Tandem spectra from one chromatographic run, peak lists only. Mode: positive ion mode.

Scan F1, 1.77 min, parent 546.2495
Top [50-100%]: m/z 215.1375; 230.1135
High [15-50%]: m/z 185.0971; 187.1082; 203.1005; 235.0919; 298.1747; 316.1826; 332.1501
Mid [4-15%]: m/z 84.0456; 117.0744; 119.0782; 125.0689; 129.0999; 148.0609; 157.0961; 169.0932; 174.0190; 189.1244; 195.0757; 199.1092; 205.0534; 216.1451; 217.0726; 233.1240; 236.0921; 256.1486; 266.1194; 304.0927; 313.1687; 314.1313; 331.1567; 357.1103; 408.1937; 411.2387; 448.2299

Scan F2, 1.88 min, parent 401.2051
Top [50-100%]: m/z 159.0739; 187.0716
High [15-50%]: m/z 215.1362
Mid [4-15%]: m/z 48.9378; 72.0819; 85.0418; 115.0554; 116.0635; 134.0716; 142.0472; 143.0518; 152.1029; 160.0766; 173.0951; 175.1136; 188.0824; 188.1436; 197.1264; 201.1255; 203.1102; 205.0954; 211.1091; 213.1237; 216.0745; 219.1210; 227.0612; 229.1021; 230.1646; 240.2036; 241.0936; 257.1081; 260.1219; 286.1785; 324.1713; 338.1478; 399.0749

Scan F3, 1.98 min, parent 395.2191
Top [50-100%]: m/z 110.0727; 155.0937; 217.1188; 266.1241
High [15-50%]: m/z 221.1034; 235.1253; 249.0991
Mid [4-15%]: m/z 84.0807; 111.0729; 136.0571; 157.1121; 166.0847; 168.1000; 171.0717; 196.1159; 204.0629; 205.0826; 213.1181; 218.1257; 222.1037; 226.1196; 229.1401; 232.0740; 232.7932; 234.1372; 236.1163; 238.1337; 244.1221; 248.1122; 282.1172; 288.1406; 322.1854; 326.6732; 340.1980; 345.1693; 365.3120

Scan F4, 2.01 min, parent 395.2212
Top [50-100%]: m/z 110.0714; 155.0923; 249.0962; 266.1248
High [15-50%]: m/z 217.1177; 221.1041; 248.1114; 267.1218; 363.1751
Mid [4-15%]: m/z 70.0667; 83.0609; 111.0782; 123.0569; 156.0837; 168.0998; 170.0752; 176.0816; 181.0976; 187.1340; 199.1086; 207.1169; 208.1074; 209.0961; 211.1402; 225.1442; 227.1003; 229.1513; 250.1100; 276.1669; 296.1630; 300.1465; 314.1694; 322.1752; 328.1499; 339.1976; 346.1527

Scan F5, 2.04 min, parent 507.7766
Top [50-100%]: m/z 217.1181; 314.1710
High [15-50%]: m/z 70.0671; 155.0924; 181.0941; 191.0811; 208.1063; 235.1210; 237.1160; 266.1254; 345.1652; 346.1551; 363.1785; 474.2052
Mid [4-15%]: m/z 98.0606; 110.0700; 115.0898; 159.0886; 183.1469; 199.1122; 207.1288; 209.0902; 213.1230; 218.1234; 246.1199; 248.1071; 249.0996; 267.1281; 296.1602; 300.1431; 318.1585; 364.1787; 456.2094; 473.2284; 476.2632; 491.2439

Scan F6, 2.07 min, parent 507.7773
Top [50-100%]: m/z 217.1184; 314.1707
High [15-50%]: m/z 110.0720; 155.0920; 266.1263; 345.1694; 346.1534; 363.1795; 474.2134
Mid [4-15%]: m/z 70.0677; 166.0616; 181.1014; 191.0800; 199.1099; 207.1241; 208.1077; 209.0921; 213.1212; 218.1204; 223.1245; 235.1201; 237.1172; 246.1276; 296.1622; 300.1490; 302.1688; 315.1737; 327.1595; 328.1827; 342.1808; 364.1829; 446.2165; 473.2272; 475.2070; 476.2567; 491.2323

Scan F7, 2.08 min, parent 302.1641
Top [50-100%]: m/z 130.0503; 136.0744; 169.1311; 197.1291; 233.1317
High [15-50%]: m/z 70.0689; 72.0822; 107.0503; 115.0895; 137.0754; 147.0772; 155.0737; 170.1334; 215.1112; 227.0993; 244.1342
Mid [4-15%]: m/z 85.0480; 86.1007; 91.0519; 138.0872; 144.0757; 153.1429; 158.1127; 159.0893; 164.0820; 166.0899; 170.0565; 171.1388; 179.1070; 210.1016; 213.0593; 216.0940; 226.1067; 230.0687; 234.1306; 297.1745

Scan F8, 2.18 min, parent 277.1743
Top [50-100%]: m/z 169.1318; 183.1485; 211.1426
High [15-50%]: m/z 70.0685; 84.0448; 86.0974; 115.0898; 130.0465; 147.0760; 153.1369; 165.1381; 194.1188; 227.1031; 244.1341; 250.1448; 264.2067
Mid [4-15%]: m/z 71.0737; 81.0461; 85.0502; 98.0606; 112.0400; 114.0800; 123.0880; 141.1071; 142.1113; 157.0723; 167.0687; 170.1489; 172.0738; 180.1262; 184.1484; 193.1342; 195.0877; 197.1228; 212.1470; 245.1299

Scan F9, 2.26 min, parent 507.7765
Top [50-100%]: m/z 217.1176
High [15-50%]: m/z 181.0957; 208.1114; 244.1628; 266.1218; 314.1667; 345.1714; 346.1559; 363.1819
Mid [4-15%]: m/z 116.0695; 155.0944; 209.0915; 215.1358; 218.1233; 229.1548; 235.1212; 237.1091; 245.1502; 249.0993; 267.1262; 272.1424; 302.1674; 312.1872; 327.1592; 328.1544; 328.6917; 347.1483; 351.2019; 391.1819; 419.2005; 446.2179; 455.2202; 473.2377; 474.2057; 475.2049; 491.2332

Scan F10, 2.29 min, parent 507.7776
Top [50-100%]: m/z 217.1209; 266.1194; 314.1698
High [15-50%]: m/z 104.0530; 110.0717; 120.0797; 181.0927; 183.1440; 227.1071; 229.1551; 235.1185; 237.1200; 244.1683; 328.1789; 345.1591; 346.1512; 347.1487; 363.1805; 364.1753; 473.2215; 474.2103; 476.2578; 491.2394
Mid [4-15%]: m/z 70.0671; 116.0696; 167.0602; 208.1071; 209.0997; 226.1511; 231.1038; 272.1320; 287.1608; 311.2144; 365.1899; 431.2275; 446.2036

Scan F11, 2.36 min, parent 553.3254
Top [50-100%]: m/z 212.1058; 229.1555; 230.1158
High [15-50%]: m/z 183.1525; 211.1450; 213.0956; 244.1281; 309.1461; 325.1880; 440.2521
Mid [4-15%]: m/z 70.0645; 87.0581; 129.0945; 133.0605; 136.0815; 184.1128; 195.0701; 197.1272; 198.1221; 227.1000; 231.1161; 239.1401; 245.1168; 267.1329; 306.1526; 326.1894; 327.1711; 334.2516; 343.1995; 413.3356; 421.2395; 422.2344; 423.2248; 441.2591; 506.8467; 553.3234

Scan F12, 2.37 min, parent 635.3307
Top [50-100%]: m/z 314.1725
High [15-50%]: m/z 217.1182; 315.1742; 341.1817
Mid [4-15%]: m/z 70.0671; 126.0546; 147.0748; 183.1521; 184.1521; 195.1146; 196.0596; 198.1088; 199.1060; 211.1482; 218.1186; 220.1416; 229.1547; 230.1108; 243.1372; 244.1329; 252.1728; 258.1112; 260.0641; 279.9587; 296.1754; 312.1573; 342.1812; 352.2005; 391.2339; 415.2146; 426.2388; 427.2528; 439.3004; 452.3014; 472.2368; 502.2077

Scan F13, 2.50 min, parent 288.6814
Top [50-100%]: m/z 110.0731; 223.1563
High [15-50%]: m/z 178.1313
Mid [4-15%]: m/z 70.0671; 95.0604; 107.0632; 109.0776; 109.9782; 116.0697; 120.0822; 149.1149; 161.1000; 167.0850; 171.1134; 180.1346; 188.1176; 190.0811; 193.0809; 194.1186; 195.0789; 218.1223; 224.1638; 233.1337; 234.1220; 235.1220; 251.1383; 252.0990; 275.1162; 285.1662
Low [0-4%]: m/z 86.0950; 152.1110; 183.1500; 206.1286; 207.1273; 219.1308; 225.0202

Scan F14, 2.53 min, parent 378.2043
Top [50-100%]: m/z 86.0973; 167.0808; 175.0746; 212.1017; 229.1574; 309.1449
High [15-50%]: m/z 70.0696; 71.0737; 139.0851; 157.0615; 183.1512; 184.1114; 195.0766; 201.1221; 203.0622; 211.1434; 213.1102; 239.1384; 263.1357; 267.1292; 270.1458; 298.1332; 316.1466
Mid [4-15%]: m/z 109.0844; 115.0898; 116.0656; 125.0664; 156.1018; 178.0511; 185.0907; 194.2076; 230.1577; 279.2022; 280.1616; 300.1211; 319.9684

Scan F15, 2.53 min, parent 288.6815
Top [50-100%]: m/z 110.0729; 178.1332; 223.1571
High [15-50%]: m/z 116.0718; 206.1277; 251.1506
Mid [4-15%]: m/z 68.0492; 70.0688; 83.0630; 93.0445; 95.0650; 111.0744; 121.0387; 134.0719; 170.0895; 179.1407; 181.1053; 197.0875; 217.1316; 224.1599; 245.0966
Low [0-4%]: m/z 86.0928; 123.0951; 136.0870; 137.0852; 138.0646; 155.0944; 159.0919; 166.0568; 187.1137; 189.1158; 193.1339; 225.1351; 234.1367; 252.1608; 275.2011

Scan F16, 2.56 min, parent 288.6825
Top [50-100%]: m/z 110.0719
High [15-50%]: m/z 178.1342; 223.1552; 251.1482
Mid [4-15%]: m/z 70.0664; 93.0443; 116.0714; 179.1347; 224.1550
Low [0-4%]: m/z 83.0607; 86.0965; 95.0627; 98.1047; 111.0733; 117.0906; 120.0774; 121.0386; 132.0425; 138.0627; 152.0638; 167.0683; 188.0955; 194.1246; 203.1195; 205.0921; 206.1340; 207.1365; 218.1290; 219.1213; 223.0452; 233.1402; 234.1256; 235.1461; 253.1580; 267.1915; 268.1614

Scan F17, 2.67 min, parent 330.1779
Top [50-100%]: m/z 169.0983; 217.1327; 298.1555
High [15-50%]: m/z 70.0652; 72.0819; 84.0455; 102.0579; 120.0814; 137.0692; 141.1006; 146.0945; 170.0996; 183.1176; 227.1113; 245.1275; 270.1600; 316.1604
Mid [4-15%]: m/z 85.0344; 118.0891; 126.1117; 129.0998; 132.0719; 142.1122; 152.0881; 159.0675; 195.1144; 199.1214; 200.1177; 218.1361; 225.1183; 229.1215; 242.0944; 243.2164; 280.1678; 299.1642; 301.1428

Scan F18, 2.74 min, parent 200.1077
Top [50-100%]: m/z 184.0761; 185.0826; 200.1082
High [15-50%]: m/z 159.0685; 160.0825; 168.0859; 172.0739
Mid [4-15%]: m/z 86.1033; 116.0576; 117.0562; 120.0451; 129.0712; 130.0579; 131.0484; 145.0522; 156.0723; 158.0566; 162.0483; 166.0693; 167.0771; 169.0769; 170.0730; 171.0753; 173.0822; 183.0640

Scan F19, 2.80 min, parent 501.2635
Top [50-100%]: m/z 230.1135
High [15-50%]: m/z 70.0678; 136.0730; 155.0801; 183.1505; 213.0892; 217.1347; 231.1135; 233.1270; 252.1380; 261.1261; 337.2244; 365.2139; 399.2053
Mid [4-15%]: m/z 120.0821; 127.0865; 133.0606; 137.0700; 188.1055; 204.1406; 229.1018; 240.1686; 245.1296; 253.1342; 254.1322; 262.1321; 269.1523; 290.1521; 301.1925; 302.1548; 329.1851; 338.2232; 390.1682; 408.1843; 476.2516; 484.2843

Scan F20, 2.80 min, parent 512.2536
Top [50-100%]: m/z 136.0741; 217.1298
High [15-50%]: m/z 91.0516; 230.1137; 233.1266; 359.2015; 490.2676; 502.2730; 503.2646
Mid [4-15%]: m/z 70.0705; 86.0972; 116.0695; 119.0481; 120.0855; 133.0844; 137.0660; 208.1190; 212.0920; 218.1379; 224.0552; 229.1362; 236.1408; 249.1069; 252.1044; 262.1567; 319.1244; 337.2139; 345.1891; 346.1639; 365.2209; 382.7047; 384.1874; 387.1956; 406.1993; 406.7905; 485.2393

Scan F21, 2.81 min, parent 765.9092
Top [50-100%]: m/z 229.1563
High [15-50%]: m/z 155.0811; 530.2988
Mid [4-15%]: m/z 127.0884; 183.1485; 217.1326; 230.1461; 233.1281; 245.1311; 252.1323; 284.1388; 302.1540; 337.2246; 365.2189; 376.2266; 399.1998; 531.2982; 594.3231; 595.3246
Low [0-4%]: m/z 70.0670; 120.0807; 136.0751; 211.1477; 213.0882; 240.1675; 246.1304; 274.1539; 285.1352; 303.1559; 338.2303; 366.2167; 377.2323; 400.2091; 408.1863; 505.2349; 562.2696

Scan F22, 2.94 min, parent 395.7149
Top [50-100%]: m/z 136.0742; 217.1318; 245.1296; 261.1240
High [15-50%]: m/z 70.0666; 155.0792; 229.1477; 233.1217; 246.1242; 302.1527
Mid [4-15%]: m/z 71.0735; 119.0550; 120.0854; 127.0798; 132.0921; 137.0751; 148.0656; 158.0961; 172.1068; 173.0866; 183.1496; 199.1224; 205.1410; 218.1397; 219.1398; 234.1351; 239.9171; 243.1047; 252.1342; 257.1320; 262.1339; 286.1815; 318.1434; 362.1990; 393.2132; 393.4534

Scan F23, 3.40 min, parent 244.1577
Top [50-100%]: m/z 158.0612; 159.0669; 172.0759
High [15-50%]: m/z 77.0512; 130.0675; 146.0597; 160.0688; 162.0528; 173.0839; 174.0575; 175.0618; 176.0724; 183.0663; 184.0797; 188.0737; 197.0802; 199.0967; 201.0804; 202.0216; 216.0951
Mid [4-15%]: m/z 133.0477; 144.0447; 170.0559; 171.0716; 180.0745; 185.0873; 186.0776; 187.0959; 194.0829; 196.0861; 198.0817; 200.1096; 209.0858; 212.1014; 226.1209; 231.0165

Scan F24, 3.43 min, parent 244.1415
Top [50-100%]: m/z 159.0680
High [15-50%]: m/z 160.0726; 172.0738; 174.0887; 183.0657; 184.0732; 185.0793; 202.1216; 212.1059
Mid [4-15%]: m/z 119.0692; 146.0639; 147.0671; 158.0756; 161.0759; 175.0718; 188.0740; 196.0686; 197.0874; 200.0696; 214.0837; 216.0998; 229.1122; 242.1566

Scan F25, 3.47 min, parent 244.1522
Top [50-100%]: m/z 159.0699; 172.0722; 184.0758
High [15-50%]: m/z 156.0856; 158.0553; 175.0644; 185.0820; 186.0536; 242.1554
Mid [4-15%]: m/z 120.0869; 129.0711; 138.0796; 145.0489; 146.0563; 154.0671; 160.0715; 162.0563; 166.0650; 168.0754; 173.0794; 174.0528; 176.0601; 183.0725; 183.9668; 188.0741; 198.1000; 212.1215; 213.1149

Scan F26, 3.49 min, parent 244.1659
Top [50-100%]: m/z 159.0670; 172.0737; 244.1685
High [15-50%]: m/z 160.0761; 184.0788; 242.1575
Mid [4-15%]: m/z 130.0692; 131.0701; 147.0671; 158.0527; 168.0835; 170.0644; 175.0633; 185.0767; 186.0948; 200.1236; 212.1016; 216.1404
Low [0-4%]: m/z 173.0785; 174.0473; 176.0599

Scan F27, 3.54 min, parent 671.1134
Top [50-100%]: m/z 347.0491
High [15-50%]: m/z 246.0029; 348.0540
Mid [4-15%]: m/z 190.0342; 235.0867; 269.0723; 303.0615; 349.0376
Low [0-4%]: m/z 128.0589; 203.1192; 225.0581; 236.0918; 243.0616; 247.0159; 247.0845; 247.9962; 248.0918; 270.0688; 286.1354; 304.0589; 327.0646; 350.0500; 379.1093; 425.6593; 434.8486; 540.2272; 589.1730

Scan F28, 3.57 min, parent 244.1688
Top [50-100%]: m/z 244.1682
High [15-50%]: m/z 159.0686; 160.0735; 172.0748; 184.0737
Mid [4-15%]: m/z 130.0719; 131.0771; 132.0861; 171.0630; 173.0781; 174.0522; 175.0656; 185.0723; 187.1567; 199.0964; 212.1011; 242.1594
Low [0-4%]: m/z 116.0556; 161.0754; 200.0600

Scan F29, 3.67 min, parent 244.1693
Top [50-100%]: m/z 159.0685; 244.1692
High [15-50%]: m/z 172.0772; 184.0743; 242.1534
Mid [4-15%]: m/z 158.0564; 160.0748; 162.0587; 174.0564; 175.0608; 185.0841; 186.0907; 198.0870
Low [0-4%]: m/z 84.0807; 96.0824; 120.0449; 130.0650; 131.0740; 132.0425; 145.0488; 161.0758; 173.0833; 183.0677; 187.0090; 187.0962; 226.0925

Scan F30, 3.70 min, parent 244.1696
Top [50-100%]: m/z 244.1708
High [15-50%]: m/z 159.0677; 172.0746
Mid [4-15%]: m/z 160.0695; 173.0816; 184.0747; 242.1568
Low [0-4%]: m/z 146.0629; 152.8981; 158.0521; 162.0561; 167.0767; 170.0595; 174.0583; 175.0632; 185.0793; 186.0828; 187.0612; 197.0962; 198.0508; 238.2518

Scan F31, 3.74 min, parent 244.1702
Top [50-100%]: m/z 244.1713
High [15-50%]: m/z 159.0666; 172.0751; 184.0767
Mid [4-15%]: m/z 158.0561; 160.0724; 175.0615; 185.0797; 242.1542
Low [0-4%]: m/z 78.0446; 130.0650; 161.0793; 171.9938; 173.0806; 174.0776; 182.0942; 186.0889; 188.0945; 189.9402; 197.0780; 199.0606; 201.0803

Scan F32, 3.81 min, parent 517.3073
Top [50-100%]: m/z 260.1646
High [15-50%]: m/z 258.1520; 261.1709
Mid [4-15%]: m/z 159.0652; 162.0594; 259.1468; 272.1987
Low [0-4%]: m/z 128.0735; 170.8383; 172.0819; 175.0632; 186.0512; 187.0611; 188.0651; 197.0872; 216.1028; 242.1440; 243.1469; 244.1718; 257.1799; 260.0296; 289.2278; 292.1513; 369.1841; 466.1244

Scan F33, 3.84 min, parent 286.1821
Top [50-100%]: m/z 172.0756; 198.0892; 286.1810
High [15-50%]: m/z 159.0635; 160.0729; 162.0535; 175.0575; 184.0766; 185.0819; 186.0895; 212.1087
Mid [4-15%]: m/z 79.0560; 116.0520; 128.0449; 131.0484; 132.0427; 133.0480; 147.0673; 157.0804; 158.0612; 166.0651; 169.0935; 171.0602; 174.0599; 178.1470; 180.0784; 183.0674; 188.0673; 193.8259; 199.0946; 200.0698; 202.0855; 210.1014; 269.1794; 270.1831; 284.2032

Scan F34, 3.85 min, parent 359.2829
Top [50-100%]: m/z 260.1617
Mid [4-15%]: m/z 70.0672; 145.0566; 153.1349; 173.0788; 175.0720; 188.0742; 200.1059; 227.1099; 244.1668; 259.2803; 261.1687; 262.1726; 302.1620; 309.0150

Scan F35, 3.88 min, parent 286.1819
Top [50-100%]: m/z 159.0699; 286.1805
High [15-50%]: m/z 172.0733; 175.0641; 184.0747; 198.0921
Mid [4-15%]: m/z 129.0712; 130.0601; 156.0865; 158.0629; 160.0745; 162.0530; 163.0641; 170.0596; 171.0636; 173.0847; 174.0550; 176.0686; 178.0279; 183.0646; 185.0790; 186.0829; 188.0681; 196.0805; 199.0914; 212.1059; 240.1387; 241.1438; 251.0430; 258.7469; 284.1932
Low [0-4%]: m/z 146.0831; 154.0513; 180.0750; 181.0771; 227.0907

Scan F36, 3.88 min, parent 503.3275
Top [50-100%]: m/z 244.1695
High [15-50%]: m/z 260.1625
Mid [4-15%]: m/z 245.1755; 261.1629
Low [0-4%]: m/z 135.1147; 152.1348; 159.1242; 162.0401; 163.0560; 172.1074; 186.0603; 218.9236; 225.0970; 230.1169; 242.2056; 243.1733; 246.2185; 258.1569; 259.1982; 266.9836; 300.8780; 354.2136; 413.9454

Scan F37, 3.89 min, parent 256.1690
Top [50-100%]: m/z 159.0688; 186.0596
High [15-50%]: m/z 132.0427; 146.0564; 156.0833; 172.0754; 175.0645; 183.0640; 184.0732; 198.0822; 200.0698; 202.0872; 256.1714
Mid [4-15%]: m/z 116.0492; 130.0652; 147.0697; 158.0646; 162.1862; 174.0578; 185.0930; 188.0655; 195.1149; 201.0809; 203.0926; 210.0922; 240.1351; 244.0628; 254.1838

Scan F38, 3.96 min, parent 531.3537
Top [50-100%]: m/z 260.1672; 270.1848; 272.1987
High [15-50%]: m/z 271.1948
Mid [4-15%]: m/z 120.0865; 159.0644; 161.0107; 188.0647; 211.1198; 258.1822; 261.1720; 274.1882; 286.2106; 287.1820; 382.2805; 529.3099

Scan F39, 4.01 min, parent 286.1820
Top [50-100%]: m/z 159.0675; 198.0898; 286.1825
High [15-50%]: m/z 172.0731; 175.0627; 183.0681; 184.0761; 185.0818; 186.0594
Mid [4-15%]: m/z 118.0627; 130.0641; 132.0518; 146.0617; 156.0851; 158.0587; 160.0699; 162.0541; 173.0779; 174.0548; 188.0661; 199.0980; 200.0709; 202.0849; 212.1105; 214.1283; 240.1356; 270.1809
Low [0-4%]: m/z 144.0371; 151.0671; 170.0976; 177.0678; 182.0990; 206.1468; 226.1181; 254.1562; 284.2065

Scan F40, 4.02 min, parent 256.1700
Top [50-100%]: m/z 175.0605; 186.0551
High [15-50%]: m/z 146.0599; 159.0688; 172.0770; 184.0739; 185.0808; 188.0694; 198.0908; 256.1707
Mid [4-15%]: m/z 103.0585; 104.0444; 147.0645; 162.0642; 165.9006; 174.0580; 176.0957; 183.0637; 199.0879; 200.0660; 201.0715; 216.1310; 236.9351

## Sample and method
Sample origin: Pseudomonas aeruginosa
MS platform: microTOF LC
Study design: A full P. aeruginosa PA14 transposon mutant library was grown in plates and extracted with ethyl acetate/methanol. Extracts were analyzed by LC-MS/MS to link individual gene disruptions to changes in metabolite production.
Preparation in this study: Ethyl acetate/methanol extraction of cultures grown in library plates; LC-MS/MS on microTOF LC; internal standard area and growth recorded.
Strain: PA14
Genotype: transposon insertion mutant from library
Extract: ethyl acetate/methanol
Study: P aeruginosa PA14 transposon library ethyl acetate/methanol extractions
